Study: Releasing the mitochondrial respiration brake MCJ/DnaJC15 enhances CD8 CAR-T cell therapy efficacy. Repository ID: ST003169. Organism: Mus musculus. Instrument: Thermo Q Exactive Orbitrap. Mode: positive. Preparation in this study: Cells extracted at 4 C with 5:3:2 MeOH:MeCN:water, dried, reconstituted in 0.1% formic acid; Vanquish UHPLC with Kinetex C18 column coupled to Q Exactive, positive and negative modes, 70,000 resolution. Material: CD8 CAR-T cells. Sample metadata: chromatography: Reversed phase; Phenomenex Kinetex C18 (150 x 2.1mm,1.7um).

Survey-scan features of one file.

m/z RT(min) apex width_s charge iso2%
443.277 2.38 1.5e6 2 1 4
616.463 2.38 1.4e6 2 1 -
814.521 2.39 2.9e6 2 1 10
819.477 2.40 4.0e6 2 1 12
572.437 2.40 1.9e6 2 1 7
399.250 2.40 1.4e8 2 1 3
421.233 2.40 2.2e7 2 1 2
444.309 2.40 1.6e7 2 1 3
528.411 2.40 2.7e6 2 1 6
484.385 2.41 3.1e6 2 1 3
110.020 2.42 4.3e6 2 - -
440.358 2.42 2.4e6 2 1 4
279.159 2.43 2.0e6 2 1 -
396.332 2.43 2.0e6 2 1 3
500.361 2.43 1.4e6 2 2 -
456.335 2.44 1.5e6 2 2 -
639.448 2.49 1.6e6 3 2 -
617.435 2.50 2.0e6 2 2 -
595.422 2.51 2.7e6 2 2 -
586.453 2.51 1.7e6 2 1 8
573.408 2.52 3.0e6 2 2 -
542.427 2.52 2.1e6 2 1 6
551.395 2.52 3.7e6 2 2 -
498.400 2.52 2.2e6 2 1 5
454.374 2.53 1.9e6 2 1 3
529.382 2.54 4.2e6 2 2 -
507.369 2.54 5.1e6 2 2 -
410.348 2.54 1.4e6 2 1 -
81.045 2.55 2.5e6 27 - -
485.356 2.56 6.3e6 3 2 -
463.343 2.56 6.4e6 3 2 -
465.820 2.56 1.4e6 2 2 -
441.330 2.57 5.1e6 3 2 -
110.020 2.57 3.9e6 1 - -
332.331 2.57 2.6e6 5 1 4
443.807 2.57 1.8e6 2 2 -
89.507 2.57 1.5e6 5 - -
74.096 2.58 1.9e6 19 - -
820.600 2.58 1.4e6 2 1 13
776.574 2.59 1.8e6 2 1 12
110.020 2.60 4.1e6 5 - -
89.507 2.60 1.5e6 5 - -
732.548 2.61 2.7e6 3 1 8
688.521 2.61 3.5e6 2 1 9
644.495 2.63 4.1e6 3 1 7
600.469 2.64 5.0e6 3 1 6
556.442 2.65 5.3e6 3 1 6
512.416 2.66 5.1e6 3 1 5
468.390 2.67 4.3e6 3 1 4
81.045 2.68 2.3e6 1 - -
424.363 2.68 3.2e6 3 1 3
380.337 2.69 1.8e6 3 1 3
81.045 2.70 2.6e6 2 - -
81.045 2.75 2.0e6 2 - -
81.045 2.78 2.1e6 2 - -
756.554 2.79 1.8e6 36 - -
81.045 2.82 2.2e6 3 - -
499.372 2.88 1.4e6 3 2 -
477.358 2.88 1.8e6 3 2 -
74.096 2.89 1.5e6 2 - -
455.345 2.89 1.4e6 3 2 -
81.045 2.90 1.9e6 2 - -
81.045 2.97 2.2e6 3 - -
672.526 2.97 1.4e6 3 1 9
628.500 2.99 1.5e6 4 1 8
584.474 3.01 1.7e6 3 1 7
540.447 3.02 1.7e6 3 1 5
74.096 3.04 1.5e6 3 - -
81.045 3.08 2.1e6 3 - -
74.096 3.13 1.3e6 4 - -
81.045 3.14 1.9e6 2 - -
81.045 3.15 2.5e6 1 - -
81.045 3.21 2.1e6 1 1 -
81.045 3.22 2.2e6 2 1 -
642.516 3.22 1.4e6 4 1 8
598.489 3.24 1.6e6 4 1 -
81.045 3.25 1.8e6 1 - -
554.463 3.27 1.5e6 4 - -
81.045 3.30 2.2e6 1 - -
81.045 3.38 2.0e6 2 - -
81.045 3.39 2.1e6 2 - -
81.045 3.44 1.8e6 2 - -
81.045 3.47 2.1e6 2 - -
81.045 3.52 2.0e6 2 - -
81.045 3.53 1.5e6 2 - -
81.045 3.56 1.9e6 2 - -
81.045 3.59 1.9e6 1 - -
81.045 3.61 2.0e6 3 - -
81.045 3.66 2.2e6 3 - -
81.045 3.73 1.9e6 4 - -
74.096 3.74 1.4e6 5 - -
144.982 3.76 3.5e6 4 - -
146.980 3.76 1.8e6 4 1 -
828.552 3.77 4.8e6 2 1 13
804.552 3.77 2.2e6 2 1 -
226.951 3.77 2.1e6 2 - -
768.554 3.77 1.8e6 3 1 13
792.554 3.77 1.8e6 5 1 19
806.570 3.78 2.0e7 2 1 14
782.570 3.78 8.5e6 2 1 13
758.570 3.78 3.7e6 3 1 -
756.554 3.78 3.7e6 2 1 -
780.554 3.78 2.6e6 2 1 -
760.586 3.78 1.8e6 3 1 12
118.086 3.78 1.7e6 1 - -
98.512 3.79 4.3e6 1 - -
223.988 3.79 2.7e6 3 - -
300.278 3.79 2.0e6 1 2 -
111.020 3.79 1.8e8 2 - -
90.507 3.79 3.7e7 1 - -
111.020 3.79 1.9e8 1 1 6
110.020 3.79 7.5e7 1 1 99
89.507 3.79 4.8e7 1 - -
184.986 3.79 4.2e7 2 1 41
131.534 3.79 2.7e7 2 - -
139.988 3.79 1.6e7 2 1 45
81.521 3.79 1.4e7 1 - -
207.018 3.79 1.1e7 1 1 38
132.531 3.79 9.8e6 2 - -
100.510 3.79 8.4e6 2 - -
112.520 3.79 7.3e6 2 - -
140.996 3.79 4.7e6 2 1 32
165.991 3.79 4.7e6 2 - -
115.964 3.79 3.2e6 2 - -
112.518 3.79 3.1e6 2 - -
114.017 3.79 3.0e6 2 - -
73.532 3.79 2.7e6 2 - -
226.012 3.79 2.5e6 2 1 36
132.035 3.79 2.4e6 2 - -
82.537 3.79 2.4e6 2 - -
188.979 3.79 2.1e6 2 - -
151.035 3.79 1.8e6 1 1 14
330.916 3.79 1.8e6 1 - -
167.986 3.79 1.8e6 2 - -
91.009 3.79 1.6e6 2 - -
289.889 3.79 1.5e6 2 - -
185.983 3.79 1.4e6 2 - -
145.954 3.79 1.3e6 2 - -
101.509 3.79 1.3e6 1 - -
119.528 3.79 1.3e6 2 - -
182.985 3.80 2.8e7 1 1 1
98.512 3.80 2.4e7 1 - -
99.512 3.80 2.0e7 2 - -
111.522 3.80 1.6e7 2 - -
141.959 3.80 1.2e7 3 1 30
111.519 3.80 7.1e6 2 1 14
125.986 3.80 6.6e6 2 1 -
167.013 3.80 6.5e6 1 1 -
109.522 3.80 5.3e6 2 - -
90.009 3.80 3.2e6 6 - -
89.008 3.80 2.8e6 2 - -
410.762 3.80 2.3e6 2 2 -
418.748 3.80 2.2e6 2 2 -
181.988 3.80 2.0e6 2 1 63
180.990 3.80 1.6e6 3 - -
158.986 3.80 1.5e6 2 - -
117.960 3.80 1.4e6 2 - -
154.990 3.80 1.8e7 3 1 27
90.526 3.80 9.5e6 2 - -
430.748 3.80 5.8e6 2 2 -
122.547 3.80 5.7e6 2 - -
422.762 3.80 4.2e6 2 2 -
163.991 3.80 4.0e6 2 1 -
130.533 3.80 3.3e6 4 - -
205.017 3.80 3.1e6 3 1 -
102.536 3.80 3.1e6 2 - -
110.521 3.80 2.2e6 6 1 53
118.528 3.80 2.1e6 5 - -
89.507 3.81 5.1e7 2 - -
90.507 3.81 2.0e7 2 - -
110.522 3.81 8.2e6 6 1 2
109.023 3.81 6.0e6 2 - -
130.522 3.81 2.8e6 3 - -
68.993 3.81 1.7e6 2 - -
110.020 3.81 9.5e7 2 1 -
102.034 3.81 3.6e7 2 - -
113.964 3.81 1.0e7 4 1 -
119.014 3.81 1.7e6 3 - -
195.993 3.81 1.7e6 4 - -
99.014 3.81 1.5e6 5 - -
89.507 3.82 4.7e7 1 1 -
88.509 3.82 2.5e6 7 - -
110.519 3.82 1.4e6 5 1 -
116.524 3.83 1.7e6 3 - -
167.999 3.83 1.6e6 3 - -
149.988 3.83 1.5e6 3 - -
126.972 3.83 1.4e6 3 - -
158.003 3.83 2.1e6 1 - -
89.507 3.84 4.0e7 3 - -
98.512 3.84 2.0e7 5 - -
81.521 3.84 7.4e6 3 - -
102.034 3.85 1.1e7 2 - -
90.526 3.85 3.7e6 15 - -
113.964 3.86 7.7e6 4 - -
110.020 3.87 5.9e7 2 - -
158.003 3.87 5.8e6 2 - -
110.020 3.88 4.8e7 2 - -
89.507 3.88 2.8e7 3 - -
111.020 3.88 2.0e7 5 - -
102.034 3.88 9.6e6 1 - -
81.521 3.88 5.6e6 2 - -
282.910 3.89 1.7e6 7 - -
158.003 3.90 6.1e6 5 - -
112.018 3.91 7.4e6 6 - -
110.020 3.92 3.4e7 5 - -
89.507 3.92 1.9e7 1 - -
102.034 3.92 8.1e6 4 - -
113.964 3.92 5.2e6 1 - -
81.521 3.92 4.7e6 2 - -
89.507 3.92 2.0e7 3 - -
113.964 3.95 4.6e6 5 - -
81.521 3.96 4.4e6 2 - -
109.023 3.96 1.7e6 10 - -
98.512 3.96 9.2e6 2 - -
111.020 3.97 9.6e6 5 - -
102.034 3.97 6.7e6 1 - -
112.018 3.97 3.3e6 1 - -
158.003 3.97 5.2e6 11 - -
89.507 3.99 1.5e7 1 - -
99.512 3.99 1.5e6 2 - -
89.507 4.00 1.5e7 3 - -
102.034 4.01 6.4e6 4 - -
99.512 4.01 1.4e6 2 - -
81.521 4.03 4.0e6 1 - -
110.020 4.03 1.7e7 2 - -
99.512 4.03 1.4e6 2 - -
89.507 4.04 1.2e7 1 - -
111.020 4.04 6.2e6 2 - -
98.512 4.04 8.8e6 2 - -
81.521 4.05 4.1e6 1 - -
89.507 4.06 1.3e7 4 - -
110.020 4.06 1.6e7 5 - -
113.964 4.07 3.5e6 1 - -
199.988 4.07 2.0e6 3 - -
98.512 4.08 8.8e6 2 - -
89.507 4.08 1.2e7 1 - -
102.034 4.08 5.2e6 1 - -
81.521 4.08 3.8e6 2 - -
98.512 4.09 8.7e6 1 - -
199.988 4.10 3.0e6 2 - -
98.512 4.11 8.7e6 3 - -
89.507 4.11 1.1e7 1 - -
110.020 4.14 1.3e7 2 - -
89.507 4.14 1.1e7 2 - -
199.988 4.14 3.6e6 2 - -
171.993 4.14 2.7e6 5 - -
111.020 4.15 4.4e6 5 - -
186.956 4.15 3.4e6 6 - -
89.507 4.16 1.1e7 1 - -
199.988 4.17 4.0e6 2 1 1
154.990 4.17 3.0e6 2 - -
158.961 4.17 1.3e7 7 1 1
89.507 4.17 1.2e7 1 - -
186.956 4.17 3.6e6 5 1 -
176.972 4.18 1.4e6 2 - -
110.020 4.19 1.2e7 2 - -
154.990 4.19 2.8e6 2 - -
130.967 4.19 1.6e6 10 - -
98.512 4.19 9.2e6 5 - -
171.993 4.19 2.9e6 3 1 -
158.961 4.20 1.3e7 1 - -
112.018 4.20 1.5e6 2 - -
176.972 4.20 1.4e6 3 - -
89.507 4.20 1.1e7 2 - -
110.020 4.21 1.1e7 1 - -
98.512 4.21 8.9e6 1 - -
110.020 4.23 1.1e7 3 - -
81.521 4.23 3.5e6 2 - -
111.021 4.23 3.2e6 1 - -
89.507 4.23 1.2e7 2 - -
158.003 4.23 4.8e6 3 - -
89.507 4.24 1.1e7 1 - -
90.526 4.24 3.3e6 4 - -
154.990 4.24 2.6e6 2 - -
89.507 4.25 1.2e7 1 - -
199.988 4.25 3.0e6 11 - -
171.993 4.25 2.5e6 13 - -
81.521 4.25 3.3e6 3 - -
130.967 4.25 1.4e6 17 1 -
102.034 4.26 3.5e6 6 - -
98.512 4.27 9.3e6 1 - -
89.507 4.28 1.3e7 2 - -
110.020 4.28 1.1e7 3 - -
90.526 4.29 3.3e6 3 - -
110.020 4.30 9.8e6 1 - -
98.512 4.31 1.0e7 3 - -
158.003 4.31 5.0e6 5 - -
89.507 4.32 1.3e7 2 - -
98.512 4.32 1.1e7 1 1 -
98.512 4.33 1.1e7 1 1 -
110.020 4.33 9.5e6 2 1 -
89.507 4.35 1.3e7 2 - -
113.964 4.36 3.8e6 12 - -
81.521 4.36 3.1e6 4 - -
102.034 4.36 2.5e6 2 - -
98.512 4.37 1.1e7 4 - -
110.020 4.37 9.0e6 3 1 -
89.507 4.37 1.3e7 1 - -
90.526 4.38 3.3e6 3 - -
89.507 4.40 1.3e7 4 - -
98.512 4.42 1.2e7 4 - -
102.034 4.42 2.3e6 10 - -
110.020 4.43 8.0e6 9 - -
89.507 4.43 1.3e7 2 - -
89.507 4.45 1.2e7 1 - -
158.003 4.45 6.0e6 8 - -
89.507 4.46 1.3e7 1 - -
89.507 4.47 1.3e7 2 - -
98.512 4.47 1.1e7 1 - -
113.964 4.49 3.2e6 4 - -
111.020 4.51 1.6e6 2 - -
89.507 4.51 1.3e7 2 - -
81.521 4.51 2.9e6 4 - -
90.526 4.52 3.4e6 2 - -
130.008 4.52 1.4e6 5 - -
98.512 4.52 1.1e7 1 - -
113.964 4.53 3.2e6 2 - -
98.512 4.54 1.1e7 1 - -
89.507 4.55 1.2e7 1 - -
110.020 4.56 5.8e6 2 - -
111.020 4.56 1.5e6 4 - -
89.507 4.58 1.2e7 4 - -
81.521 4.58 2.8e6 2 - -
186.956 4.58 1.8e6 19 - -
132.004 4.58 1.4e6 9 - -
81.521 4.60 2.8e6 4 - -
90.526 4.61 3.3e6 4 - -
102.034 4.61 1.7e6 4 - -
98.512 4.62 1.0e7 2 - -
89.507 4.62 1.1e7 4 - -
90.526 4.62 3.1e6 1 - -
110.020 4.63 4.5e6 2 - -
90.526 4.64 3.2e6 2 - -
130.008 4.64 1.6e6 8 - -
102.034 4.64 1.3e6 4 - -
113.964 4.64 2.6e6 4 - -
132.004 4.66 1.5e6 4 - -
81.521 4.66 2.6e6 3 - -
110.020 4.67 3.9e6 2 - -
98.512 4.68 1.0e7 3 - -
158.961 4.68 4.7e6 11 - -
98.512 4.69 9.2e6 1 - -
90.526 4.69 3.2e6 3 - -
89.507 4.70 1.0e7 4 - -
90.526 4.70 3.3e6 1 - -
90.526 4.71 3.0e6 1 - -
81.521 4.72 2.5e6 2 - -
98.512 4.74 8.9e6 2 - -
90.526 4.74 3.2e6 3 - -
98.512 4.75 9.1e6 4 - -
113.964 4.77 2.2e6 1 - -
90.526 4.79 3.1e6 2 - -
98.512 4.80 8.3e6 1 - -
110.020 4.81 3.2e6 1 - -
90.526 4.81 3.0e6 1 - -
81.521 4.81 2.6e6 2 - -
98.512 4.82 8.9e6 3 - -
158.003 4.82 7.2e6 18 - -
90.526 4.82 3.2e6 2 - -
132.004 4.82 1.6e6 12 - -
89.507 4.83 8.6e6 1 - -
89.507 4.84 8.7e6 1 - -
90.526 4.84 3.1e6 2 - -
89.507 4.86 8.6e6 6 - -
81.521 4.86 2.6e6 4 - -
90.526 4.87 3.1e6 2 - -
98.512 4.88 8.1e6 4 - -
98.512 4.91 7.7e6 1 - -
81.521 4.91 2.5e6 2 - -
90.526 4.92 3.2e6 4 - -
89.507 4.93 8.1e6 1 - -
110.020 4.96 2.4e6 1 - -
89.507 4.99 7.3e6 1 - -
